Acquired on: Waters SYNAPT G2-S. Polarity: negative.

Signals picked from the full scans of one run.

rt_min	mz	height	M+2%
4.35	421.110	6.4e2	-
4.35	519.148	5.5e2	-
4.35	407.190	2.1e2	-
4.40	455.189	9.2e2	-
4.40	475.216	6.2e2	-
4.40	237.907	2.0e2	-
4.48	411.126	8.9e2	-
4.54	394.096	1.2e3	-
4.54	430.215	6.0e2	-
4.54	486.076	4.6e2	-
4.54	401.139	2.1e2	-
4.68	195.913	9.2e2	-
4.68	447.129	8.9e2	-
4.68	451.121	6.8e2	-
4.68	223.096	6.0e2	-
4.68	497.195	5.0e2	-
4.68	135.045	3.1e2	-
4.68	457.166	2.2e2	-
4.76	273.170	8.9e2	-
4.76	289.885	7.7e2	-
4.76	259.181	7.2e2	-
4.76	149.908	3.2e2	-
4.76	352.852	2.8e2	-
4.76	432.194	2.4e2	-
4.82	475.113	1.1e3	-
4.82	685.091	8.4e2	-
4.82	451.157	7.1e2	-
4.82	549.232	7.0e2	-
4.82	405.111	6.8e2	-
4.82	317.880	4.2e2	-
4.82	475.197	4.0e2	-
4.82	533.103	2.4e2	-
4.82	459.185	1.8e2	-
4.87	304.911	4.6e2	-
4.87	146.937	4.0e2	-
4.87	117.935	3.0e2	-
4.87	401.144	2.9e2	-
4.87	289.167	2.3e2	-
4.95	137.097	7.1e2	-
4.95	421.111	4.1e2	-
4.95	371.900	3.7e2	-
4.95	178.950	2.4e2	-
4.95	229.873	2.3e2	-
4.95	261.850	2.2e2	-
4.95	283.154	2.2e2	-
5.01	388.169	8.4e2	-
5.01	513.233	7.7e2	-
5.01	378.917	5.7e2	-
5.01	271.874	2.9e2	-
5.01	254.917	2.8e2	-
5.01	407.849	2.4e2	-
5.01	164.927	2.3e2	-
5.01	514.167	2.3e2	-
5.01	291.883	2.0e2	-
5.01	342.869	1.8e2	-
5.01	154.947	1.7e2	-
5.09	501.192	1.0e3	-
5.09	146.961	8.5e2	-
5.09	318.136	6.7e2	-
5.09	421.222	5.1e2	-
5.09	407.134	4.0e2	-
5.09	254.926	4.0e2	-
5.09	365.886	3.9e2	-
5.09	257.175	3.3e2	-
5.09	186.938	3.0e2	-
5.09	158.978	2.9e2	-
5.09	306.919	1.6e2	-
5.15	301.071	9.9e2	-
5.15	167.918	3.4e2	-
5.15	166.088	2.0e2	-
5.22	413.217	1.1e3	-
5.22	425.143	8.2e2	-
5.22	321.180	5.6e2	-
5.22	114.989	3.8e2	-
5.22	304.914	3.3e2	-
5.22	420.839	2.7e2	-
5.22	446.903	2.5e2	-
5.22	163.941	2.1e2	-
5.22	356.831	2.0e2	-
5.22	121.030	1.9e2	-
5.28	101.941	1.1e3	-
5.28	226.018	1.0e3	-
5.28	407.190	7.1e2	-
5.28	384.933	6.5e2	-
5.28	387.237	2.5e2	-
5.34	242.943	9.9e2	-
5.34	452.922	4.7e2	-
5.34	520.910	4.6e2	-
5.34	359.134	4.5e2	-
5.34	240.904	3.6e2	-
5.34	588.901	3.2e2	-
5.34	543.824	2.1e2	-
5.34	268.869	2.1e2	-
5.34	210.949	1.8e2	-
5.42	481.243	1.0e3	-
5.42	316.947	9.4e2	-
5.42	207.931	7.2e2	-
5.42	341.157	6.4e2	-
5.42	237.907	2.0e2	-
5.48	151.923	1.1e3	-
5.48	243.879	7.2e2	-
5.48	310.930	5.3e2	-
5.48	200.102	4.3e2	-
5.48	297.900	3.9e2	-
5.48	206.972	2.5e2	-
5.55	397.859	6.4e2	-
5.55	443.154	3.4e2	-
5.55	514.891	2.8e2	-
5.55	329.871	2.4e2	-
5.61	146.932	2.7e2	-
5.61	362.189	2.7e2	-
5.61	397.001	1.7e2	-
5.69	432.190	1.1e3	-
5.69	289.066	7.2e2	-
5.69	493.167	5.6e2	-
5.69	253.106	4.8e2	-
5.69	269.138	3.5e2	-
5.69	289.165	2.6e2	-
5.75	453.137	9.4e2	-
5.75	423.126	7.2e2	-
5.75	274.882	3.1e2	-
5.81	414.145	5.1e2	-
5.81	209.117	3.4e2	-
5.81	190.928	3.0e2	-
5.89	199.132	1.0e3	-
5.89	245.139	8.0e2	-
5.89	391.159	5.7e2	-
5.89	428.198	5.3e2	-
5.89	423.132	5.0e2	-
5.89	494.167	2.7e2	-
5.94	471.182	9.2e2	-
5.94	259.155	8.4e2	-
5.94	228.010	3.4e2	-
5.94	114.934	2.9e2	-
6.02	259.180	1.1e3	-
6.02	531.278	1.0e3	-
6.02	194.905	5.2e2	-
6.02	487.215	4.0e2	-
6.08	325.128	1.1e3	-
6.08	315.145	1.1e3	-
6.08	375.201	7.8e2	-
6.16	320.153	9.9e2	-
6.16	348.148	9.8e2	-
6.16	445.168	4.7e2	-
6.22	293.150	1.1e3	-
6.22	211.097	9.8e2	-
6.22	362.159	9.6e2	-
6.22	344.155	8.4e2	-
6.22	473.201	8.4e2	-
6.22	515.207	7.0e2	-
6.22	463.217	6.5e2	-
6.22	433.152	5.8e2	-
6.22	461.201	4.0e2	-
6.28	297.170	7.4e2	-
6.28	504.251	6.1e2	-
6.28	519.141	4.4e2	-
6.36	523.176	1.0e3	-
6.36	423.166	8.1e2	-
6.36	373.260	5.9e2	-
6.42	257.176	9.9e2	-
6.42	285.171	9.5e2	-
6.42	531.281	9.3e2	-
6.42	349.188	6.7e2	-
6.50	315.181	7.3e2	-
6.56	417.175	1.1e3	-
6.56	461.184	1.0e3	-
6.56	255.160	1.0e3	-
6.56	451.160	8.6e2	-
6.56	247.095	8.0e2	-
6.56	157.014	5.7e2	-
6.56	371.242	5.2e2	-
6.56	237.150	4.3e2	-
6.56	239.165	4.1e2	-
6.64	339.143	6.6e2	-
6.70	581.294	1.2e3	-
6.70	181.124	9.2e2	-
6.70	103.004	8.0e2	-
6.70	185.118	7.3e2	-
6.70	577.262	7.2e2	-
6.70	523.216	4.8e2	-
6.70	327.217	4.4e2	-
6.76	363.202	8.2e2	-
6.76	519.316	7.9e2	-
6.76	297.135	3.7e2	-
6.84	475.253	9.1e2	-
6.84	499.252	8.4e2	-
6.84	369.228	7.0e2	-
6.84	485.274	6.6e2	-
6.84	351.217	5.9e2	-
6.84	151.924	3.9e2	-
6.90	281.621	8.2e2	-
6.90	503.283	5.5e2	-
6.98	401.216	1.0e3	-
6.98	405.250	9.3e2	-
6.98	463.195	8.8e2	-
6.98	330.137	8.4e2	-
6.98	232.059	7.3e2	-
6.98	491.230	7.1e2	-
6.98	399.200	4.6e2	-
6.98	437.216	3.4e2	-
